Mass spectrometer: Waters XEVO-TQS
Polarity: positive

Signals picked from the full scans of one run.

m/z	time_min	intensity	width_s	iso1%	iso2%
485.700	0.12	1.7e7	22	-	-
542.606	0.23	1.5e7	33	-	-
180.855	0.26	1.3e7	15	-	-
401.907	0.30	1.2e7	8	-	-
488.133	0.32	1.3e7	8	-	-
415.286	0.32	1.3e7	6	-	-
761.003	0.37	1.4e7	17	-	-
760.939	0.37	1.3e7	17	-	-
834.482	0.39	1.6e7	16	-	-
240.586	0.39	1.4e7	11	-	-
760.619	0.41	1.5e7	52	-	-
535.501	0.41	1.4e7	10	-	-
402.548	0.41	1.2e7	10	-	-
542.670	0.44	1.2e7	8	-	-
388.720	0.46	1.3e7	20	-	-
488.453	0.55	1.4e7	4	-	-
760.875	0.55	1.3e7	7	-	-
326.626	0.56	1.3e7	6	-	-
402.035	0.56	1.3e7	11	-	-
612.377	0.62	1.4e7	15	-	-
612.505	0.62	1.1e7	7	-	-
414.966	0.64	1.7e7	34	-	-
415.350	0.64	1.6e7	32	-	-
686.947	0.64	1.5e7	26	-	-
498.247	0.64	1.3e7	8	-	-
612.441	0.64	1.3e7	6	-	-
503.175	0.64	1.2e7	6	-	-
503.111	0.65	1.4e7	17	-	-
834.354	0.69	1.5e7	7	-	-
760.875	0.71	1.6e7	22	-	-
305.692	0.72	2.2e7	32	-	-
760.811	0.72	1.5e7	23	-	-
761.195	0.72	1.4e7	6	-	-
834.418	0.72	1.3e7	7	-	-
145.259	0.72	1.1e7	17	-	-
371.116	0.74	2.0e7	12	-	-
371.052	0.74	1.9e7	23	-	-
370.924	0.74	1.8e7	22	-	-
371.308	0.74	1.8e7	29	-	-
371.372	0.74	1.6e7	10	-	-
